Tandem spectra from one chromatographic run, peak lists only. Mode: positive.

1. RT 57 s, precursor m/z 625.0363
m/z	Height [%]
622.0289	100
623.0325	19
540.0061	10
477.9889	4
558.0154	4
475.9943	2

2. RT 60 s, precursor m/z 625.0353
m/z	Height [%]
622.0291	100
623.0320	19
540.0065	11
477.9888	4
558.0161	3
475.9926	2

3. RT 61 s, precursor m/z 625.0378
m/z	Height [%]
622.0289	100
623.0318	18
540.0062	10
477.9890	4
558.0184	3
475.9935	2

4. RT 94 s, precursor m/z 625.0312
m/z	Height [%]
622.0289	100
623.0314	19
540.0058	10
477.9890	4
558.0157	3
475.9942	2

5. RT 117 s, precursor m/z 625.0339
m/z	Height [%]
622.0290	100
623.0320	18
540.0061	11
477.9886	4
558.0178	4

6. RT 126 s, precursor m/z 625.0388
m/z	Height [%]
622.0289	100
623.0310	18
540.0058	11
477.9892	5
558.0168	4
393.9711	2
475.9956	2

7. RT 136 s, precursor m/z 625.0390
m/z	Height [%]
622.0291	100
623.0323	19
540.0056	10
477.9896	4
558.0156	3
475.9938	2
393.9701	2

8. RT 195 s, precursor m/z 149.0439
m/z	Height [%]
133.0157	100

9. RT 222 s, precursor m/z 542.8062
m/z	Height [%]
230.0705	100
133.0852	85
337.1066	64
393.2035	58
285.0613	46
105.0344	45
177.1146	42
349.1825	41
261.1335	40
89.0607	40
197.0112	40
305.1593	38
267.0512	35
155.0700	33
437.2293	27
217.1004	26
233.0753	26

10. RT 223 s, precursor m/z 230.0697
m/z	Height [%]
105.0337	100
149.0589	78
215.0224	34
197.0118	18
150.0618	9
178.9983	7
106.0354	7
95.0499	6
77.0397	6
216.0291	4
160.9918	3
163.0268	2
181.0398	2
198.0159	2

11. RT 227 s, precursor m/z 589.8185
m/z	Height [%]
589.8121	100
586.8055	35
586.3043	18
133.0855	16
587.3068	11
261.1302	10
305.1580	9
89.0605	7
437.2383	6
481.2569	6
177.1129	6
349.1857	6
393.2056	6
111.0450	4
155.0694	4
217.1066	4
438.2383	3
503.2440	3

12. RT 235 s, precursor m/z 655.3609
m/z	Height [%]
655.3516	100
133.0856	33
652.3420	27
652.8449	22
89.0608	20
653.3457	11
437.2337	11
525.2868	9
393.2122	9
481.2646	7
137.0600	6
283.1748	6
177.1119	6
305.1546	5
261.1277	5
349.1831	4
653.8423	4
155.0699	4

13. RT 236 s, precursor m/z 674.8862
m/z	Height [%]
133.0847	100
437.2379	68
177.1109	48
261.1324	47
89.0597	47
525.2911	32
349.1854	31
305.1521	29
481.2654	28
393.2072	20
155.0688	19
243.1253	15
438.2398	15
482.2702	15
217.1038	14
87.0487	14
195.1263	13
199.0902	13

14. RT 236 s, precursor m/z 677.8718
m/z	Height [%]
677.8640	100
133.0870	29
674.3560	27
674.8564	25
89.0592	14
675.3562	12
349.1858	11
437.2365	10
393.2122	9
481.2610	9
177.1113	8
137.0607	8
261.1302	7
155.0715	6
305.1512	6
676.3466	5
482.2648	4
111.0464	4

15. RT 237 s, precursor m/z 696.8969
m/z	Height [%]
133.0855	100
437.2327	43
177.1104	41
89.0576	39
393.2110	34
349.1812	32
305.1593	28
525.2877	26
481.2613	22
287.1492	19
419.2260	19
569.3184	19
137.0574	17
375.1975	15
87.0440	13
261.1272	13
195.1215	13
622.0332	12

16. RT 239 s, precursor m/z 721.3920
m/z	Height [%]
721.3889	100
133.0857	24
718.3832	24
718.8837	17
89.0600	17
177.1114	13
719.3789	11
481.2633	9
437.2355	8
349.1829	7
261.1317	6
305.1586	6
131.0673	5
393.2086	5
525.2888	4
438.2441	4
569.3080	4
719.8835	3

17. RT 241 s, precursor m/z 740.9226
m/z	Height [%]
133.0849	100
481.2545	36
177.1108	34
437.2362	30
89.0589	29
375.2030	26
613.3480	18
393.2111	17
287.1440	15
243.1242	15
305.1534	14
199.0959	13

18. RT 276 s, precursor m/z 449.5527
m/z	Height [%]
447.2928	100
215.0221	25
197.0152	7
180.0064	5

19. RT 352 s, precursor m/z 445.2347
m/z	Height [%]
405.2005	100
285.2420	67
421.1651	29
439.1716	26
308.9440	18
195.0012	13
228.9786	12
387.1914	11
286.2431	11
364.9712	8
246.9893	7
154.9411	7
406.1996	7
326.9552	7
325.2408	6
252.9175	6
190.9640	5
422.1700	5

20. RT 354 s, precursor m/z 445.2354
m/z	Height [%]
405.2026	100
285.2423	54
439.1778	25
308.9438	18
421.1686	17
387.1884	13
195.0002	13
286.2462	12
326.9538	10
364.9693	10
406.1994	10
325.2337	9
228.9749	6
440.1806	6
145.9998	6
172.9527	5
246.9884	5
422.1714	5

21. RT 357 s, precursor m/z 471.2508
m/z	Height [%]
311.2579	100
447.1824	45
431.2194	32
312.2599	18
120.9644	17
164.0086	14
448.1874	9
465.1926	8
285.2447	6
135.1161	6
308.9397	6
246.9875	5
228.9783	5
329.1970	4
138.9763	4
333.2365	4
429.1729	4
195.0040	4

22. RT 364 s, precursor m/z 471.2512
m/z	Height [%]
447.1823	100
431.2172	79
311.2582	42
448.1864	22
465.1909	11
432.2211	9
228.9793	9
413.2048	8
190.9636	8
195.0041	7
308.9437	7
246.9880	7
329.2022	7
311.1902	6
312.2617	6
391.1571	6
364.9724	5
120.9664	5

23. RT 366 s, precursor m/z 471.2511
m/z	Height [%]
447.1821	100
431.2170	85
311.2578	46
448.1868	22
465.1928	14
228.9782	14
432.2201	13
312.2590	12
413.2065	11
195.0019	11
120.9663	10
246.9875	8
308.9436	8
364.9708	6
329.1988	6
190.9642	6
429.1718	5
351.2480	5

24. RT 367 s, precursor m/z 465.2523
m/z	Height [%]
419.2152	100
447.1846	58
299.2554	52
420.2185	45
311.2574	36
435.1848	25
308.9447	23
448.1832	21
453.1926	19
300.2625	19
228.9763	18
195.0031	15
120.9654	15
246.9895	14
462.2583	14
190.9635	13
312.2629	11
364.9709	10

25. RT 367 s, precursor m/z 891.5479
m/z	Height [%]
452.2771	100
440.2777	93
311.2583	73
299.2588	64
422.2667	23
453.2789	20
441.2819	20
434.2664	19
300.2613	14
312.2609	14
216.0645	9
379.2242	7
391.2191	6
435.2663	6
268.2638	5
423.2742	5
280.2635	4
454.2842	4

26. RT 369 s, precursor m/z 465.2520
m/z	Height [%]
419.2158	100
299.2560	42
420.2215	39
447.1823	27
195.0014	14
120.9648	11
155.0099	10
300.2574	10
190.9641	9
311.2559	8
435.1938	8
421.2253	7
401.2109	7
448.1905	7
462.2668	6
228.9766	6
453.1931	5
402.2030	5

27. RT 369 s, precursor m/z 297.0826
m/z	Height [%]
283.0299	100
266.9953	44
225.0418	41
284.0293	24
281.0526	18
285.0272	17
267.9963	14
269.0001	12
265.0259	11
73.0477	8
91.0571	8
226.0488	6
136.9269	6

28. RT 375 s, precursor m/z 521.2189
m/z	Height [%]
447.1812	100
448.1873	22
228.9767	21
429.1714	17
465.1946	16
210.9701	11
521.2214	11
246.9923	9
429.6688	8
329.0708	8
172.9519	7
190.9583	7
449.1840	6
311.2599	6
391.1537	5
311.1892	5
329.1982	4
208.0009	4

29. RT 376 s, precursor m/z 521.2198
m/z	Height [%]
447.1806	100
448.1845	28
228.9774	23
429.1699	19
465.1923	15
329.1998	10
521.2168	10
210.9673	9
311.1920	9
466.1933	8
246.9866	8
409.1685	6
190.9630	6
449.1973	6
329.0714	5
172.9495	5
207.9990	4
330.2070	4

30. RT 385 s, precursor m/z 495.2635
m/z	Height [%]
313.2738	100
155.0101	14
314.2777	12
173.0208	11
326.2692	11
88.0398	6
98.9839	6
239.2369	5
393.2400	3
109.1017	3
106.0503	2
437.2040	2

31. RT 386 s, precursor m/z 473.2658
m/z	Height [%]
433.2330	100
313.2733	54
449.1973	23
467.2070	21
308.9444	19
415.2216	14
195.0034	12
434.2373	11
314.2789	9
299.2581	9
120.9649	8
364.9755	8
190.9641	7
353.2643	7
450.2053	6
326.9530	6
270.9300	5
228.9790	5

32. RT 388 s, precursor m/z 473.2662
m/z	Height [%]
433.2323	100
313.2735	60
449.1984	28
467.2075	28
308.9450	23
434.2360	15
195.0026	12
314.2769	12
228.9779	11
415.2213	10
326.9569	9
364.9705	9
450.2028	8
190.9619	8
468.2122	6
246.9889	6
270.9264	6
172.9522	5

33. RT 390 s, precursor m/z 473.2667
m/z	Height [%]
433.2334	100
313.2735	56
449.1990	33
467.2069	27
308.9451	22
195.0027	14
314.2773	13
434.2365	13
364.9707	11
228.9772	11
326.9552	9
415.2211	7
210.9670	7
353.2648	7
468.2125	6
270.9294	6
246.9900	6
450.2020	5

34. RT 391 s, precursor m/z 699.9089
m/z	Height [%]
313.2729	100
454.2934	32
314.2797	22
449.1964	16
467.2079	13
436.2771	12
585.1840	11
282.2783	10
529.1635	9
572.2103	9
455.3015	7
603.2096	6
393.2418	5
314.2369	5

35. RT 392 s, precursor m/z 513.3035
m/z	Height [%]
513.3028	100
313.2737	20
314.2778	6
102.0541	5
269.2083	4
210.0539	3

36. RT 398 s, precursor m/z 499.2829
m/z	Height [%]
459.2482	100
475.2131	43
339.2900	34
313.2737	24
460.2530	19
325.2744	16
441.2380	14
476.2161	13
194.9993	8
493.2199	7
340.2933	7
314.2778	6
379.2798	6
308.9450	5
155.0109	5
419.1818	4
326.2704	4
120.9677	4

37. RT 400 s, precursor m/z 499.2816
m/z	Height [%]
459.2479	100
339.2917	34
313.2737	34
475.2143	23
460.2488	20
325.2798	16
441.2366	16
308.9460	12
476.2165	9
120.9653	8
314.2783	8
340.2942	8
326.2481	6
154.9394	5
326.2823	5
195.0041	5
459.1736	5
228.9769	4

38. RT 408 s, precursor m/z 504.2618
m/z	Height [%]
313.2745	100
195.0026	54
176.9910	28
314.2777	20
415.2217	13
269.0396	12
433.2330	11
155.0100	9
489.2589	7
364.9760	4
382.9895	3
239.2407	3
315.2801	3
449.1910	3
270.9295	3

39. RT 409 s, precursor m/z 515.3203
m/z	Height [%]
515.3196	100
313.2754	18
340.2899	8
314.2825	6
210.0566	3
327.3037	3

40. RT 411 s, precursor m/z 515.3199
m/z	Height [%]
515.3210	100
313.2749	23
314.2837	8
340.2916	5

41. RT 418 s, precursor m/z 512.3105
m/z	Height [%]
339.2896	100
313.2737	25
340.2935	20
239.2375	18
431.2860	13
350.2603	11
275.1494	11
155.0109	10
431.7845	9
314.2778	7
353.2678	7
165.0412	6
331.2144	6
512.3124	5
284.1580	5
98.9842	5
350.7593	5
173.0185	4

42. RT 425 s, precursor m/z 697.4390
m/z	Height [%]
144.0650	100
322.2380	38
370.2571	37
585.4485	32
126.0536	31
352.2483	20
371.2602	14
323.2397	10
586.4476	9
311.2340	8
96.0458	8
145.0660	8
353.2532	6
304.2295	5
198.1880	5
209.1906	4
310.2411	4
216.1951	4

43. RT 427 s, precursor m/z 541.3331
m/z	Height [%]
541.3339	100
379.2890	5
130.0510	4
303.1900	3
538.8278	3

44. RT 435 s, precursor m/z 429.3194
m/z	Height [%]
429.3188	100
303.1856	12
321.1914	3
304.1826	2
285.1763	2

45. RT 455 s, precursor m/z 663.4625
m/z	Height [%]
663.4653	100
622.0316	20
283.2656	15
339.2502	14
133.0807	9
339.2861	7
247.2066	6
177.1140	6

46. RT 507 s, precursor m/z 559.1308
m/z	Height [%]
559.1315	100
357.0678	16
223.0632	14
301.0627	13
225.0622	10
287.0068	9
225.0434	7
300.0667	7
299.0562	7
356.0711	6
286.0118	5
358.0630	5
224.0630	5
227.0421	5
285.0134	4
557.4142	4

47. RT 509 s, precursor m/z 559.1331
m/z	Height [%]
559.1307	100
357.0685	21
557.4022	15
223.0663	14
301.0612	12
225.0445	12
261.1285	11
299.0627	9
287.0047	7
358.0665	7
227.0392	6
286.0120	6
355.0768	6

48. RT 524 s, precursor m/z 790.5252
m/z	Height [%]
364.2835	100
311.2578	89
365.2903	29
312.2607	19
382.2953	14
772.5145	10
773.5060	6
754.5167	5
336.2918	4
446.2673	4
536.2895	4
366.2930	4
464.2820	3
313.2779	3

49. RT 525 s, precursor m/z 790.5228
m/z	Height [%]
364.2838	100
311.2584	63
365.2878	23
382.2973	13
772.5110	12
312.2635	11
790.5318	11
773.5212	8
366.2904	6
754.5107	6
446.2635	5
346.2732	4
313.2737	4
336.2903	4
755.5066	3
464.2763	3
383.2998	3
312.2353	3

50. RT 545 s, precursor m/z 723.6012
m/z	Height [%]
723.6009	100
579.5314	5
580.5396	3
581.5421	2

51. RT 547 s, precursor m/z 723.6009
m/z	Height [%]
723.6041	100
579.5522	4
721.4957	4

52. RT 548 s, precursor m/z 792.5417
m/z	Height [%]
366.3009	100
311.2573	63
313.2742	43
364.2823	33
367.3040	26
774.5271	15
312.2591	14
314.2791	11
384.3157	9
756.5118	7
775.5291	7
365.2881	7
382.2989	6
446.2632	4
602.5153	3
368.3078	3
366.2191	3
154.0291	3

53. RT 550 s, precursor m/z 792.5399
m/z	Height [%]
366.3003	100
311.2580	53
364.2833	47
313.2726	30
367.3028	24
384.3109	12
312.2613	11
774.5267	11
365.2907	11
775.5316	8
756.5188	7
314.2768	7
382.2943	6
757.5172	4
446.2635	4
385.3135	3
348.2897	3
346.2743	3

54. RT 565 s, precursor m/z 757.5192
m/z	Height [%]
757.5188	100
311.2610	19
452.2761	12
755.4623	10
350.2621	8
389.2414	7
334.2669	6
312.2531	5

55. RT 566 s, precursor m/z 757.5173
m/z	Height [%]
757.5165	100
311.2601	24
350.2673	15
755.4496	14
447.2926	8
117.0917	6
452.2666	5
621.4240	5
299.2611	5
506.3430	5
754.5325	5

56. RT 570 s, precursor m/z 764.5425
m/z	Height [%]
354.3003	100
336.2899	48
313.2724	45
355.3015	23
764.5387	18
314.2770	13
372.3136	11
337.2923	11
98.0605	10
308.2911	6
352.2860	3
356.3045	3
354.2444	2
239.2415	2

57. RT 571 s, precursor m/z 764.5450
m/z	Height [%]
354.2993	100
313.2742	49
336.2898	42
355.3043	24
764.5450	15
337.2937	9
314.2781	7
372.3124	7
98.0611	5
308.2952	3
356.3045	3
746.5311	2

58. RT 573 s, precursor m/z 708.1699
m/z	Height [%]
708.1706	100
357.0689	15
358.0675	14
301.0608	10
299.0620	10
356.0732	10
223.0635	7
300.0649	6
360.0266	6
361.0251	6
431.0908	6
285.0086	5
355.0672	5
371.1016	5
225.0589	5
565.5090	5
373.1002	5
287.0037	5

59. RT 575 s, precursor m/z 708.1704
m/z	Height [%]
708.1694	100
357.0720	20
563.5049	14
301.0601	13
358.0753	13
299.0618	10
361.0210	9
356.0722	9
223.0667	8
355.0624	8
287.0064	7
706.2179	7
300.0688	7
362.0275	7
297.0848	6
283.0511	6
430.0884	6
564.4998	6

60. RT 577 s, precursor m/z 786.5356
m/z	Height [%]
786.5404	100
354.3039	7
313.2780	6
175.1307	6
433.2292	6
563.3796	5
389.2467	5
339.2923	5
737.5060	4
364.2838	4
336.2880	4

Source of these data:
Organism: Leptospira
MS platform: maXis
Strain: V10
Medium: medium with vitamin B12
Method: C18 LC-MS/MS positive mode, maXis
Dataset: Leptospira-media-test
